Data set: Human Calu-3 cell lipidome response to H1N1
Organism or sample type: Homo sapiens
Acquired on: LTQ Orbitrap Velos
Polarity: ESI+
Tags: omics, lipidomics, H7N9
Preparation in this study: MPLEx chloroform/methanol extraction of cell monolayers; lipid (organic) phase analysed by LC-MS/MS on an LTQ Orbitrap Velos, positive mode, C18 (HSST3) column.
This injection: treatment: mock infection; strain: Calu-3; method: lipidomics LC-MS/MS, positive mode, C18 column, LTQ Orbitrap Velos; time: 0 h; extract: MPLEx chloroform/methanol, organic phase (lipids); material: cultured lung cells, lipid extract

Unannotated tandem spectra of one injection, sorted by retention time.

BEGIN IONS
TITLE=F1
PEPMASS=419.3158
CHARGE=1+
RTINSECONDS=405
127.0947 49
148.9486 13
275.0572 100
293.1483 46
301.1844 5
334.1508 4
345.2026 4
359.0973 3
375.1149 4
377.2729 4
384.1227 3
387.2827 5
401.1378 25
402.1787 38
END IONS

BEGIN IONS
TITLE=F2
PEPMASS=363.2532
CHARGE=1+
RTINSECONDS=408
99.0563 27
148.9303 17
246.2700 6
247.0932 100
265.0883 18
303.1076 7
304.9614 4
317.1498 4
327.2028 4
345.0640 39
346.1772 9
END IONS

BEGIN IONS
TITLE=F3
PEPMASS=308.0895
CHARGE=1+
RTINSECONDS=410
124.1388 5
144.0526 6
168.1903 5
175.1032 6
177.9030 7
189.2016 5
202.1318 8
220.1030 8
229.2038 6
230.1372 30
232.8259 5
234.0599 10
238.0957 8
247.0858 55
248.0571 9
250.0445 4
261.0962 5
263.8594 18
266.9996 7
280.1731 10
290.1556 100
291.3182 29
END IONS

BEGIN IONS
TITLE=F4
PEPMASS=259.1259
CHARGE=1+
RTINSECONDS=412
121.1360 5
129.1230 8
147.0735 21
159.2062 5
161.1257 3
173.2086 4
175.0858 4
181.0684 5
185.1589 11
200.0779 8
203.0853 63
213.1559 13
214.0205 5
215.1715 9
223.2092 6
227.1678 27
229.1527 7
231.1613 15
241.0658 100
242.2156 30
243.1401 4
251.1779 4
END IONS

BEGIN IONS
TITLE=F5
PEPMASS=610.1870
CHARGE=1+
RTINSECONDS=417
147.0658 4
149.0446 52
167.0553 7
221.0840 63
225.0419 7
239.0946 26
266.9987 17
281.0504 35
285.0092 100
299.0611 43
326.9654 4
327.0676 3
344.9764 14
355.0696 96
400.9843 32
415.0353 6
418.9952 11
END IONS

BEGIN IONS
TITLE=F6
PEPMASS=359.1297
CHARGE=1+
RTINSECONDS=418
105.0336 69
105.0696 3
116.0527 3
121.0284 100
223.0749 3
239.0698 15
295.1472 3
318.8563 6
323.1426 7
END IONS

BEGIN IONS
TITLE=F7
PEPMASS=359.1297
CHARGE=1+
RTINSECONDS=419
104.9686 14
120.9562 41
221.0800 11
223.0373 26
237.0298 14
239.0012 61
295.1692 4
313.1769 4
314.2375 4
323.1338 6
341.1093 100
342.1616 8
END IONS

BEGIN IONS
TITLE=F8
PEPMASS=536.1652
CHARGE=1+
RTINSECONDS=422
147.0658 5
149.0447 64
167.0551 12
221.0843 14
223.0635 12
225.0426 5
239.0954 4
281.0508 89
299.0614 100
326.9653 5
341.0181 13
344.9761 24
359.0281 16
415.0363 50
503.1113 3
END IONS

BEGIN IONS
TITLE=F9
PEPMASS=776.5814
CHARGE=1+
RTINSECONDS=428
371.0837 12
473.0599 9
533.2746 9
558.1618 12
591.6750 100
635.0265 9
653.3523 12
676.4078 9
678.7296 20
679.5186 12
691.2760 14
714.3606 14
716.7290 19
733.1766 19
736.3575 19
744.0463 9
746.8959 10
750.1718 23
754.6864 12
758.2731 51
759.0203 13
767.5446 13
END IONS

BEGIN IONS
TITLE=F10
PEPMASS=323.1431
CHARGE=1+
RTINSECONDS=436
91.0857 6
105.0131 6
167.0902 4
211.0169 3
217.1549 8
219.1830 4
231.1782 9
245.1036 11
263.1648 3
305.1370 100
END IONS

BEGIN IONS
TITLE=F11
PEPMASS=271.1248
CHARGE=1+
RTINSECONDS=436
100.0760 2
105.0338 1
128.9535 1
183.0357 1
201.0461 2
215.0703 1
231.9208 2
241.9180 1
271.1245 100
END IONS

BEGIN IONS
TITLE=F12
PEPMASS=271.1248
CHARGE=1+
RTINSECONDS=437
100.0667 4
129.0397 9
133.0835 7
137.0393 5
138.9474 11
143.0617 9
167.1676 5
169.1283 8
171.0332 5
175.1013 4
183.1418 4
193.0504 4
197.2143 17
199.0674 6
201.1068 10
202.9544 3
213.1720 11
215.0793 12
225.2655 12
239.1400 20
242.0824 5
253.1953 100
END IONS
